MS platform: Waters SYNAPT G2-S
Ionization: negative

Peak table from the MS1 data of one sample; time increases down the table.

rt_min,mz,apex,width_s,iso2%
1.09,160.061,2.6e3,3,-
1.09,199.007,2.3e3,4,-
1.09,424.051,1.7e3,6,-
1.09,307.025,1.4e3,5,-
1.09,295.061,1.1e3,8,-
1.09,258.992,6.3e2,12,-
1.09,228.052,3.3e2,11,-
1.11,297.980,4.7e3,4,-
1.11,234.992,3.2e3,5,-
1.11,217.036,2.2e3,6,-
1.11,271.010,1.9e3,5,-
1.11,155.035,1.7e3,5,-
1.11,396.055,1.6e3,7,-
1.11,145.014,1.5e3,12,-
1.11,310.097,1.5e3,6,-
1.11,296.117,1.2e3,7,-
1.11,215.002,1.2e3,7,-
1.11,459.116,1.2e3,4,-
1.11,199.025,1.1e3,6,-
1.11,236.059,1.1e3,8,-
1.11,227.020,1.0e3,5,-
1.11,327.132,8.0e2,6,-
1.11,183.030,7.6e2,7,-
1.11,127.040,6.3e2,5,-
1.11,273.953,5.6e2,5,-
1.11,226.037,5.1e2,7,-
1.11,557.225,4.1e2,7,-
1.11,163.026,3.9e2,13,-
1.13,246.117,2.9e3,5,-
1.13,295.103,2.7e3,6,-
1.13,257.078,2.4e3,5,-
1.13,272.041,2.2e3,6,-
1.13,367.094,1.9e3,7,-
1.13,257.028,1.6e3,6,-
1.13,203.104,1.5e3,6,-
1.13,190.965,1.5e3,5,-
1.13,128.071,1.1e3,5,-
1.13,291.108,1.1e3,4,-
1.13,771.330,1.0e3,4,-
1.13,305.052,9.4e2,6,-
1.13,203.997,9.1e2,10,-
1.13,314.100,7.9e2,7,-
1.13,193.036,7.5e2,9,-
1.13,327.085,7.2e2,7,-
1.13,282.064,6.7e2,8,-
1.13,191.056,6.2e2,10,-
1.13,120.012,4.3e2,10,-
1.13,515.127,4.2e2,17,-
1.13,246.063,3.7e2,10,-
1.13,169.014,3.5e2,9,-
1.13,451.142,3.5e2,8,-
1.13,244.083,3.3e2,9,-
1.13,429.995,3.2e2,5,-
1.13,222.008,3.1e2,7,-
1.15,217.976,2.0e3,5,-
1.15,173.987,2.0e3,5,-
1.15,357.087,2.0e3,6,-
1.15,188.986,1.6e3,13,-
1.15,368.060,1.5e3,3,-
1.15,287.136,1.2e3,3,-
1.15,254.992,1.2e3,8,-
1.15,232.083,1.1e3,5,-
1.15,355.068,1.0e3,10,-
1.15,160.025,9.7e2,3,-
1.15,300.073,9.4e2,10,-
1.15,315.072,9.3e2,9,-
1.15,286.105,9.2e2,11,-
1.15,503.054,8.2e2,3,-
1.15,206.048,7.9e2,6,-
1.15,280.086,7.1e2,7,-
1.15,608.189,6.7e2,4,-
1.15,203.973,4.9e2,14,-
1.15,280.050,3.8e2,16,-
1.15,338.054,3.5e2,8,-
1.17,634.073,3.7e3,3,-
1.17,130.051,2.5e3,6,-
1.17,204.088,1.3e3,6,-
1.17,165.056,1.1e3,3,-
1.17,150.032,1.1e3,3,-
1.17,135.056,1.0e3,3,-
1.17,602.245,9.8e2,4,-
1.17,197.045,6.8e2,3,-
1.17,304.105,5.0e2,10,-
1.17,203.002,4.3e2,4,-
1.17,340.068,3.9e2,12,-
1.17,323.100,3.5e2,8,-
1.17,138.056,3.1e2,9,-
1.19,524.114,4.9e3,4,-
1.19,206.997,4.6e3,4,-
1.19,302.089,3.2e3,4,-
1.19,200.057,1.7e3,7,-
1.19,222.044,1.3e3,4,-
1.19,815.320,1.1e3,3,-
1.19,211.001,8.9e2,5,-
1.19,246.098,5.6e2,8,-
1.19,291.066,3.8e2,5,-
1.19,407.029,3.5e2,4,-
1.19,339.088,3.5e2,14,-
1.19,129.055,3.3e2,6,-
1.20,301.056,3.3e3,4,-
1.20,267.109,3.0e3,3,-
1.20,402.996,1.9e3,4,-
1.20,218.067,1.7e3,4,-
1.20,418.970,1.6e3,4,-
1.20,497.117,9.9e2,5,-
1.20,301.104,7.4e2,5,-
1.20,156.066,6.2e2,10,-
1.20,323.094,4.7e2,3,-
1.20,387.019,4.2e2,10,-
1.20,347.026,3.7e2,6,-
1.20,200.953,3.2e2,8,-
1.22,319.067,3.0e3,4,-
1.22,279.018,1.2e3,5,-
1.22,272.078,9.3e2,5,-
1.22,317.089,9.1e2,4,-
1.22,227.102,5.2e2,6,-
1.22,126.056,5.0e2,3,-
1.24,493.086,3.8e3,4,-
1.24,289.057,2.4e3,4,-
1.24,369.009,1.4e3,7,-
1.24,532.041,9.4e2,4,-
1.24,384.983,8.2e2,6,-
1.24,365.045,3.8e2,8,-
1.24,486.185,3.1e2,4,-
1.25,565.082,3.9e3,3,-
1.25,277.003,2.9e3,3,-
1.25,167.035,2.1e3,8,-
1.25,308.081,2.1e3,10,-
1.25,281.028,1.9e3,8,-
1.25,162.023,1.6e3,14,-
1.25,273.074,9.4e2,5,-
1.25,365.156,7.7e2,3,-
1.25,275.073,4.5e2,13,-
1.27,143.035,4.5e3,5,-
1.27,362.052,1.8e3,4,-
1.27,165.021,1.5e3,9,-
1.27,184.061,1.3e3,6,-
1.27,399.945,1.1e3,4,-
1.27,117.055,1.1e3,5,-
1.27,343.068,5.6e2,6,-
1.27,136.040,4.5e2,5,-
1.29,234.008,3.9e3,4,-
1.29,175.024,3.1e3,5,-
1.29,113.024,3.0e3,5,-
1.29,243.098,2.0e3,7,-
1.29,519.101,1.3e3,5,-
1.29,614.245,1.1e3,6,-
1.29,148.041,1.1e3,5,-
1.29,148.973,8.6e2,10,-
1.29,313.056,8.0e2,7,-
1.29,139.040,5.9e2,9,-
1.29,262.002,5.4e2,8,-
1.32,298.070,4.6e3,4,-
1.32,202.072,3.5e3,5,-
1.32,657.100,2.9e3,5,10
1.32,231.992,2.8e3,5,-
1.32,320.936,2.0e3,7,-
1.32,130.087,1.4e3,8,-
1.32,336.910,1.4e3,8,-
1.32,134.047,1.3e3,5,-
1.32,479.084,8.0e2,6,-
1.32,217.989,6.4e2,8,-
1.32,304.103,5.7e2,21,-
1.32,158.081,5.4e2,7,-
1.32,522.046,4.7e2,9,-
1.32,298.954,4.4e2,7,-
1.32,245.067,3.2e2,9,-
1.33,250.039,4.1e3,5,-
1.33,383.120,3.7e3,7,-
1.33,232.029,2.3e3,6,-
1.33,337.080,2.2e3,4,-
1.33,147.066,1.8e3,6,-
1.33,317.099,1.7e3,5,-
1.33,187.025,1.4e3,6,-
1.33,179.034,8.1e2,6,-
1.33,183.029,7.4e2,11,-
1.33,429.126,6.8e2,6,-
1.33,142.051,6.6e2,4,-
1.33,276.109,6.5e2,6,-
1.33,140.072,4.1e2,8,-
1.33,190.018,3.1e2,13,-
1.35,142.087,1.4e3,7,-
1.35,135.031,1.3e3,3,-
1.35,218.013,9.0e2,3,-
1.35,129.055,8.4e2,4,-
1.35,202.965,6.3e2,6,-
1.35,317.049,5.3e2,8,-
1.35,260.077,4.8e2,9,-
1.37,141.019,3.5e3,4,-
1.37,323.099,1.2e3,9,-
1.37,283.068,1.0e3,3,-
1.37,169.014,9.2e2,5,-
1.37,391.083,8.8e2,5,-
1.37,248.971,7.1e2,5,-
1.37,114.092,6.4e2,5,-
1.37,273.063,5.2e2,9,-
1.37,241.980,3.9e2,6,-
1.37,307.061,3.8e2,11,-
1.39,186.077,3.6e3,9,-
1.39,448.927,3.5e3,4,-
